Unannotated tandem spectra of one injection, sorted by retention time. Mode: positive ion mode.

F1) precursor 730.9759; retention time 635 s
(133.0867, 5) / (144.0738, 6) / (188.1021, 5) / (210.1161, 6) / (730.9771, 100)

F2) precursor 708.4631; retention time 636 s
(133.0855, 4) / (144.0761, 13) / (166.0897, 7) / (177.1095, 7) / (188.1008, 6) / (210.1121, 4) / (221.1384, 5) / (333.1851, 5) /
(421.2377, 3) / (708.4614, 100)

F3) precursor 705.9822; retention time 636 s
(133.0860, 100) / (144.0757, 80) / (155.0987, 24) / (166.0898, 48) / (175.0968, 38) / (177.1105, 96) / (188.1031, 43) / (210.1164, 24) /
(232.1264, 21) / (265.1567, 21) / (377.2127, 25) / (419.2196, 26) / (513.3732, 22)

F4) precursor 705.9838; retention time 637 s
(102.0695, 17) / (115.0744, 15) / (117.0940, 15) / (133.0851, 56) / (144.0767, 100) / (166.0891, 63) / (177.1121, 65) / (188.1010, 34) /
(210.1134, 23) / (221.1367, 29) / (232.1278, 15) / (254.1394, 15) / (289.1613, 16) / (333.1863, 47) / (336.2526, 23) / (377.2180, 46) /
(419.2243, 16) / (421.2394, 22) / (422.2370, 16) / (657.3694, 23)

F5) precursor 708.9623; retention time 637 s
(133.0862, 6) / (144.0769, 5) / (166.0877, 4) / (177.1110, 7) / (210.1148, 4) / (221.1370, 3) / (377.2126, 4) / (421.2385, 3) /
(465.2721, 4) / (708.9624, 100)

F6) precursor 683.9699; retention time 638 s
(113.0603, 19) / (133.0847, 66) / (144.0764, 57) / (166.0875, 34) / (177.1094, 100) / (188.1036, 34) / (210.1165, 19) / (221.1365, 19) /
(232.1215, 21) / (289.1570, 16) / (377.2083, 28) / (378.2143, 29) / (419.2289, 27) / (499.3559, 18)

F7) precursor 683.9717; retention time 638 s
(133.0860, 100) / (144.0767, 75) / (166.0890, 98) / (177.1131, 79) / (188.1029, 74) / (210.1147, 32) / (221.1371, 75) / (232.1249, 26) /
(289.1530, 44) / (333.1844, 38) / (375.1966, 22) / (377.2112, 49) / (385.3562, 22) / (413.2942, 25) / (419.2228, 20) / (421.2411, 79) /
(611.3151, 22)

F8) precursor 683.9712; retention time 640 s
(133.0853, 100) / (144.0787, 33) / (166.0857, 39) / (177.1126, 43) / (188.0976, 40) / (210.1065, 34) / (221.1377, 27) / (341.3402, 23) /
(377.2155, 30) / (421.2415, 24) / (457.3129, 30) / (657.3744, 20) / (680.4449, 26)

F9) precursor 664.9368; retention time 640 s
(133.0844, 8) / (144.0760, 3) / (166.0883, 5) / (177.1107, 7) / (188.1045, 3) / (375.2011, 3) / (377.2192, 5) / (419.2149, 6) /
(421.2369, 4) / (664.9370, 100)

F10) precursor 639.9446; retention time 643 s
(133.0851, 100) / (144.0755, 42) / (155.0990, 20) / (166.0874, 34) / (176.0950, 9) / (177.1111, 42) / (183.2087, 9) / (188.1034, 16) /
(199.0921, 9) / (221.1385, 20) / (333.1878, 16) / (377.2107, 25) / (419.2279, 11) / (421.2392, 16) / (441.3084, 11) / (455.3259, 10) /
(465.2748, 10) / (499.3605, 9) / (513.3840, 10) / (613.3391, 10)

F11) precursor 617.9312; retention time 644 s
(124.0845, 23) / (133.0856, 99) / (144.0753, 94) / (166.0879, 46) / (177.1106, 100) / (178.1157, 26) / (188.1018, 41) / (210.1166, 36) /
(221.1372, 33) / (232.1252, 23) / (255.2288, 67) / (289.1612, 28) / (333.1872, 51) / (375.2019, 24) / (377.2123, 49) / (378.2165, 26) /
(391.1975, 29) / (419.2229, 37) / (421.2384, 42) / (443.3113, 29) / (455.3381, 22) / (463.2612, 27) / (499.3612, 31) / (613.3378, 64) /
(615.4385, 98)

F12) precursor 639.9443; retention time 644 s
(133.0855, 50) / (144.0733, 45) / (166.0835, 39) / (177.1112, 100) / (210.1155, 35) / (215.1270, 26) / (377.2166, 42) / (421.2390, 37)

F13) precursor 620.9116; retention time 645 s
(133.0850, 12) / (144.0760, 4) / (166.0888, 4) / (177.1113, 11) / (255.2317, 10) / (256.2306, 3) / (333.1891, 4) / (377.2109, 3) /
(419.2259, 3) / (421.2336, 3) / (463.2534, 3) / (595.3243, 3) / (613.3428, 3) / (620.9117, 100)

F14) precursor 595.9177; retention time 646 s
(133.0852, 96) / (144.0765, 100) / (166.0902, 35) / (177.1107, 80) / (289.1605, 20) / (333.1890, 28) / (377.2111, 64) / (419.2176, 28) /
(421.2433, 19) / (485.3349, 18) / (543.3955, 18)

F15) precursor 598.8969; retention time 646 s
(133.0850, 12) / (144.0746, 7) / (166.0911, 4) / (177.1121, 6) / (188.1020, 6) / (255.2363, 5) / (377.2119, 6) / (378.2088, 4) /
(419.2309, 4) / (569.3077, 5) / (598.8956, 100)

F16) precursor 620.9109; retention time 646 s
(133.0880, 7) / (166.0907, 8) / (177.1118, 7) / (255.2308, 16) / (620.9079, 100)

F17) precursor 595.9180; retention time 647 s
(102.0682, 33) / (133.0855, 99) / (144.0753, 73) / (155.0985, 30) / (166.0878, 35) / (177.1123, 100) / (178.1149, 27) / (188.1008, 31) /
(210.1136, 26) / (333.1863, 40) / (463.2433, 33)

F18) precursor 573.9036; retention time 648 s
(133.0854, 100) / (144.0764, 69) / (166.0883, 26) / (177.1123, 97) / (188.1048, 36) / (221.1330, 38) / (377.2123, 62) / (378.2106, 33) /
(485.3500, 27) / (569.3121, 42)

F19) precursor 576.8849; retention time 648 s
(133.0840, 8) / (144.0752, 7) / (177.1100, 12) / (576.8828, 100)

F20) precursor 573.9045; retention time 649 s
(124.0787, 26) / (133.0861, 100) / (144.0778, 39) / (155.1781, 25) / (177.1126, 40) / (188.1035, 30) / (221.1369, 57) / (375.1919, 26) /
(377.2119, 44) / (525.2921, 30) / (569.3181, 27) / (571.4088, 32)

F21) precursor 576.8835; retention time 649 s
(133.0861, 11) / (144.0745, 10) / (377.2156, 9) / (576.8818, 100)

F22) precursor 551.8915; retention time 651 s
(133.0843, 100) / (144.0757, 90) / (166.0881, 43) / (177.1104, 80) / (188.1053, 42) / (333.1888, 53) / (377.2115, 33) / (421.2317, 40)

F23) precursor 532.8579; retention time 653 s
(133.0854, 19) / (144.0742, 13) / (166.0876, 16) / (177.1097, 16) / (333.1902, 9) / (377.2150, 9) / (532.8571, 100)

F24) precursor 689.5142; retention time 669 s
(689.5135, 100)

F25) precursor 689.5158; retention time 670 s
(689.5146, 100)

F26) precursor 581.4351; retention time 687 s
(255.2326, 5) / (579.4909, 16) / (581.4371, 100)

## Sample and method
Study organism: Homo sapiens
Mass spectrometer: maXis
Material: child mattress dust
Health: no asthma
Study: Mattress Dust
